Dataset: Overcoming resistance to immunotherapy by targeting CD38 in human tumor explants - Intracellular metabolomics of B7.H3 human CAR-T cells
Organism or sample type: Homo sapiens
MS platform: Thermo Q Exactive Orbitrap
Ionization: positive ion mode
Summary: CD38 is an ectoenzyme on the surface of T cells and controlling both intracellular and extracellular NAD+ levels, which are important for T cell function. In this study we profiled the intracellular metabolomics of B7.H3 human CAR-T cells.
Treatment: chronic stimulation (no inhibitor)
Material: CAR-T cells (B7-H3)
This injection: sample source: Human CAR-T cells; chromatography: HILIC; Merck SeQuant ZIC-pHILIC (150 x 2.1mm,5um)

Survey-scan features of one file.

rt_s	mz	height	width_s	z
161	182.045	6.5e5	27	-
161	198.076	6.2e5	29	-
161	283.093	6.0e5	29	-
161	260.077	4.3e5	27	-
162	194.093	1.5e6	23	1
162	89.060	8.9e5	13	-
162	130.087	6.9e5	16	-
162	256.082	5.5e5	18	-
162	133.086	4.9e5	14	-
162	167.089	3.8e5	12	-
162	168.079	3.5e5	9	-
162	223.093	2.8e5	15	-
162	166.074	2.7e5	16	-
162	194.081	2.2e5	23	-
163	157.170	6.6e5	51	-
163	284.124	3.3e5	82	-
163	105.045	2.5e5	18	-
163	125.060	2.4e5	19	-
163	304.300	2.2e5	26	-
164	206.139	6.1e5	15	-
164	189.114	4.6e5	17	-
165	119.082	1.9e6	9	-
165	126.103	1.3e6	6	-
165	146.045	1.1e6	11	-
165	153.114	8.3e5	16	-
165	184.085	6.8e5	14	-
165	87.092	6.5e5	6	-
165	126.055	4.2e5	42	-
165	167.074	3.1e5	7	-
165	142.098	2.7e5	24	-
165	244.022	2.3e5	14	-
167	297.108	1.6e6	34	1
167	214.071	1.6e6	67	1
167	187.061	7.2e5	14	-
167	131.082	4.7e5	13	-
167	205.098	4.6e5	13	-
167	235.069	4.6e5	12	-
167	250.092	4.0e5	21	-
167	106.053	2.2e5	12	-
167	298.097	2.0e5	9	-
168	242.285	1.1e6	25	1
168	432.115	4.7e5	21	-
168	144.928	2.3e5	21	-
168	343.077	2.1e5	21	-
169	290.114	3.6e5	24	-
169	327.066	3.5e5	15	-
169	210.076	3.0e5	21	-
169	140.034	2.4e5	25	-
169	168.079	2.3e5	6	-
169	253.119	2.1e5	41	-
170	199.108	6.3e5	22	-
170	329.098	5.3e5	65	-
170	292.029	3.1e5	11	-
170	371.156	3.0e5	11	-
170	176.056	2.9e5	18	-
171	166.111	3.7e5	20	-
171	293.125	2.0e5	33	-
172	166.089	1.2e6	26	-
172	307.093	7.1e5	20	-
172	242.223	6.3e5	55	-
172	336.119	4.1e5	25	-
174	123.055	1.6e6	16	-
174	166.109	6.0e5	30	-
174	123.079	3.4e5	13	-
174	235.108	2.4e5	13	-
174	309.108	2.0e5	18	-
175	280.102	1.0e6	28	1
175	196.061	8.1e5	26	-
175	262.092	6.9e5	28	-
175	125.035	4.3e5	15	-
175	254.064	4.1e5	14	-
175	170.081	3.6e5	13	-
175	320.124	3.3e5	43	-
175	228.070	3.0e5	11	-
175	303.145	2.8e5	28	-
175	347.085	2.4e5	19	-
175	221.056	2.2e5	40	-
176	100.076	1.3e6	26	-
176	138.055	9.8e5	58	-
176	142.050	9.0e5	14	-
176	143.045	6.6e5	13	-
176	118.050	4.5e5	9	-
176	276.072	3.0e5	15	-
176	206.029	2.8e5	8	-
176	217.108	2.2e5	13	-
176	379.162	2.1e5	39	-
176	273.072	2.0e5	13	-
176	290.269	2.0e5	38	-
177	107.061	1.4e6	32	-
177	127.055	8.8e5	9	-
177	108.045	6.5e5	32	-
177	217.071	3.5e5	13	-
177	404.229	3.3e5	11	-
177	243.115	3.1e5	7	-
177	207.138	2.0e5	9	-
178	208.072	8.6e5	14	-
178	166.042	6.2e5	15	-
178	244.118	6.0e5	19	-
178	267.145	5.8e5	29	-
178	227.055	4.3e5	15	-
178	131.061	4.0e5	29	-
178	148.063	3.1e5	23	-
178	285.072	2.0e5	11	-
179	168.105	1.0e6	43	-
179	242.066	8.5e5	15	-
179	245.103	7.3e5	15	-
179	215.067	6.9e5	15	-
179	166.086	5.2e5	28	-
179	134.076	3.5e5	9	-
179	243.111	3.4e5	8	-
179	282.109	3.4e5	34	-
179	327.119	2.4e5	33	-
179	154.086	2.0e5	13	-
181	231.098	1.5e6	14	-
181	134.087	3.9e5	14	-
181	265.071	2.5e5	14	-
181	207.077	2.1e5	13	-
182	116.071	1.6e6	11	-
182	321.120	2.3e5	75	-
183	169.061	1.2e6	15	-
183	289.103	8.6e5	35	-
183	166.156	6.5e5	34	-
183	244.095	6.4e5	13	-
183	262.119	3.4e5	16	-
183	203.220	2.7e5	49	-
183	135.078	2.0e5	19	-
184	273.108	4.0e5	43	-
184	235.081	3.7e5	15	-
184	294.077	3.3e5	17	-
184	88.039	2.5e5	21	-
184	197.045	2.2e5	13	-
185	116.071	1.5e6	6	-
185	169.134	5.9e5	13	-
185	335.109	3.4e5	22	-
185	290.069	3.3e5	19	-
185	242.103	2.6e5	20	-
185	265.111	2.3e5	21	-
185	419.316	2.1e5	33	-
186	228.098	9.1e5	21	-
186	222.088	5.6e5	19	-
186	326.135	5.3e5	16	-
186	270.109	4.4e5	19	-
186	184.080	2.4e5	20	-
188	163.098	1.9e6	5	-
188	125.082	1.8e6	5	-
188	197.104	1.8e6	10	-
188	131.082	1.8e6	5	-
188	103.087	1.8e6	5	-
188	138.103	1.7e6	5	-
188	165.077	1.7e6	5	-
188	153.077	1.7e6	5	-
188	138.066	1.7e6	5	-
188	168.077	1.7e6	5	-
188	149.082	1.6e6	5	-
188	228.269	1.6e6	29	1
188	220.120	1.5e6	10	-
188	165.114	1.5e6	5	-
188	150.103	1.5e6	5	-
188	206.104	1.4e6	7	-
188	102.066	1.4e6	9	-
188	143.082	1.4e6	5	-
188	164.094	1.4e6	6	-
188	205.109	1.3e6	17	-
188	191.093	1.3e6	5	-
188	195.088	1.3e6	5	-
188	212.103	1.2e6	40	-
188	195.124	1.2e6	5	-
188	175.098	1.2e6	5	-
188	129.066	1.1e6	6	-
188	235.119	1.1e6	5	-
188	180.077	1.0e6	15	-
188	148.087	1.0e6	5	-
188	87.055	1.0e6	6	-
188	218.103	1.0e6	8	-
188	99.055	9.8e5	9	-
188	234.135	9.8e5	5	-
188	177.114	9.8e5	6	-
188	221.104	9.4e5	7	-
188	248.113	9.4e5	19	-
188	202.109	9.3e5	5	-
188	109.076	9.3e5	5	-
188	217.120	8.9e5	7	-
188	180.113	8.6e5	5	-
188	86.060	8.5e5	5	-
188	127.050	8.5e5	5	-
188	157.097	8.1e5	10	-
188	204.125	7.9e5	6	-
188	246.135	7.8e5	34	-
188	150.067	7.7e5	5	-
188	141.103	7.4e5	9	-
188	222.099	7.4e5	3	-
188	114.055	7.3e5	13	-
188	159.077	6.8e5	6	-
188	177.077	6.6e5	5	-
188	252.108	6.6e5	21	-
188	117.102	6.5e5	8	-
188	248.151	6.3e5	7	-
188	134.072	5.9e5	6	-
188	189.114	5.8e5	5	-
188	192.114	5.8e5	5	-
188	108.056	5.7e5	9	-
188	166.154	5.6e5	44	-
188	253.129	5.2e5	6	-
188	84.056	5.0e5	7	-
188	123.092	5.0e5	3	-
188	166.062	4.5e5	20	-
188	144.102	4.5e5	32	-
188	135.056	4.0e5	12	-
188	286.141	4.0e5	3	-
188	271.130	3.2e5	19	-
188	210.124	3.1e5	12	-
188	200.092	2.9e5	44	-
188	155.118	2.8e5	17	-
189	165.086	2.7e5	36	-
189	166.073	2.6e5	40	-
189	124.112	2.1e5	22	-
189	270.134	2.0e5	10	-
190	211.072	1.9e6	20	-
190	192.096	3.3e5	13	-
190	295.064	2.6e5	12	-
191	174.076	1.6e6	15	-
191	160.061	1.5e6	16	-
191	257.114	8.3e5	28	-
191	132.066	6.8e5	14	-
191	268.093	6.2e5	28	-
191	112.040	5.0e5	14	-
191	233.092	3.9e5	20	-
191	286.091	3.1e5	24	-
191	146.081	2.8e5	24	-
191	358.077	2.4e5	16	-
191	306.109	2.4e5	13	-
192	218.083	1.4e6	10	-
192	180.087	1.0e6	15	-
192	296.061	1.0e6	13	-
192	146.981	8.8e5	47	-
192	253.082	7.6e5	12	-
192	156.029	7.2e5	10	-
192	355.064	7.0e5	13	1
192	218.066	5.5e5	14	-
192	130.050	4.4e5	27	-
192	261.061	2.8e5	14	-
192	269.046	2.8e5	30	-
192	217.087	2.7e5	9	-
193	245.113	1.3e6	17	-
193	246.097	1.2e6	20	-
193	150.055	6.7e5	12	-
193	416.130	2.0e5	36	-
195	234.097	1.2e6	28	-
195	230.103	6.4e5	21	-
195	225.124	2.6e5	15	-
195	208.128	2.4e5	30	-
195	238.082	2.4e5	21	-
195	277.130	2.1e5	30	-
196	313.103	1.0e6	17	-
196	339.130	9.4e5	28	1
196	119.061	3.9e5	22	-
196	234.087	2.5e5	30	-
196	178.071	2.2e5	22	-
196	209.056	2.2e5	16	-
196	193.084	2.0e5	12	-
197	171.149	7.8e5	27	-
197	224.103	6.8e5	34	-
197	160.087	3.7e5	17	-
197	188.128	3.1e5	33	-
197	122.060	2.0e5	56	-
198	248.077	5.9e5	15	-
198	173.056	3.8e5	12	-
199	196.108	1.3e6	25	-
199	189.083	6.8e5	26	-
199	256.130	4.9e5	28	-
199	198.077	4.7e5	25	-
199	214.119	3.3e5	23	-
199	333.120	2.7e5	30	-
199	244.155	2.7e5	16	-
199	189.114	2.2e5	13	-
199	135.067	2.1e5	40	-
200	230.066	5.7e5	18	-
200	212.056	5.0e5	18	-
200	259.093	2.7e5	41	-
200	336.056	2.3e5	10	-
200	324.119	2.1e5	55	-
202	111.092	1.0e6	5	-
202	126.103	7.1e5	13	-
202	153.114	4.1e5	20	-
202	226.071	2.7e5	18	-
203	166.112	2.6e5	10	-
203	204.124	2.3e5	27	-
203	218.212	2.1e5	52	-
204	289.123	8.6e5	16	-
204	217.071	4.0e5	25	-
204	87.092	3.2e5	14	-
204	276.129	2.1e5	18	-
205	187.108	9.7e5	16	-
205	185.056	6.7e5	19	-
205	128.118	3.1e5	6	-
205	303.071	3.0e5	18	-
205	247.202	2.2e5	52	-
206	272.061	1.4e6	13	-
206	474.190	6.4e5	8	-
206	325.129	5.6e5	9	-
206	260.077	4.2e5	67	-
206	271.064	3.4e5	12	-
206	309.099	3.1e5	8	-
206	128.035	2.5e5	18	-
206	149.065	2.0e5	8	-
207	239.067	1.5e6	26	-
207	430.099	7.2e5	8	-
207	277.016	4.9e5	13	-
207	255.034	4.1e5	12	-
207	429.103	3.8e5	8	-
207	346.080	2.8e5	8	-
207	330.082	2.6e5	15	-
207	161.082	2.5e5	40	-
207	154.045	2.4e5	80	-
207	438.163	2.4e5	12	-
207	214.099	2.2e5	14	-
207	420.125	2.1e5	8	-
209	137.082	1.6e6	5	-
209	151.098	1.2e6	13	-
209	155.093	8.8e5	9	-
209	179.093	8.7e5	5	-
209	128.082	8.0e5	5	-
209	169.109	6.7e5	7	-
209	181.109	6.6e5	5	-
209	343.131	6.5e5	11	-
209	115.087	6.5e5	5	-
209	139.098	6.4e5	5	-
209	242.114	6.0e5	21	-
209	197.104	5.8e5	5	-
209	117.066	5.8e5	8	-
209	141.077	5.7e5	8	-
209	165.078	5.3e5	9	-
209	195.088	5.1e5	7	-
209	164.092	4.8e5	15	-
209	194.104	4.5e5	9	-
209	142.098	3.9e5	25	-
209	130.098	3.8e5	11	-
209	287.124	3.7e5	43	-
209	206.104	3.3e5	18	-
209	144.113	3.2e5	21	-
209	232.119	3.1e5	13	-
209	223.119	2.8e5	23	-
209	116.082	2.7e5	14	-
209	221.104	2.6e5	26	-
209	141.103	2.6e5	8	-
209	312.119	2.6e5	61	-
209	291.088	2.3e5	7	-
209	229.199	2.3e5	40	-
209	179.082	2.2e5	29	-
209	145.061	2.2e5	36	-
209	251.114	2.1e5	11	-
209	154.086	2.0e5	30	-
210	194.093	1.4e6	30	-
210	274.092	7.3e5	19	-
210	255.098	5.1e5	36	-
210	254.064	4.7e5	20	-
210	336.120	3.5e5	19	-
210	203.220	2.4e5	50	-
210	237.135	2.4e5	18	-
210	174.103	2.4e5	33	-
210	202.090	2.3e5	11	-
210	127.091	2.2e5	21	-
210	118.065	2.0e5	35	-
211	245.077	4.9e5	16	-
211	363.130	4.1e5	37	-
211	302.107	3.3e5	28	-
211	256.082	2.0e5	18	-
212	207.074	1.1e6	15	-
212	256.093	7.8e5	22	-
212	273.072	7.1e5	20	-
212	230.115	6.7e5	14	-
212	275.088	2.8e5	21	-
212	254.160	2.7e5	20	-
214	112.040	4.4e5	18	-
214	127.092	2.8e5	19	-
216	150.066	9.2e5	15	-
216	342.140	5.3e5	20	-
216	128.084	2.5e5	23	-
216	113.075	2.4e5	11	-
216	185.101	2.1e5	11	-
217	169.050	1.1e6	13	-
217	142.050	9.1e5	15	-
217	128.071	8.4e5	15	-
217	310.104	5.7e5	40	-
217	314.135	5.1e5	48	-
217	295.054	3.4e5	19	-
217	166.050	3.2e5	20	-
217	109.040	2.6e5	22	-
217	217.059	2.5e5	19	-
217	110.060	2.3e5	39	-
217	223.072	2.0e5	20	-
218	182.045	1.5e6	9	-
218	138.019	7.7e5	9	-
218	227.055	6.2e5	19	-
218	114.068	4.0e5	12	-
218	206.066	3.2e5	31	-
218	113.068	1.9e5	9	-
219	261.048	8.2e5	19	-
219	229.119	6.9e5	23	-
219	103.050	3.2e5	9	-
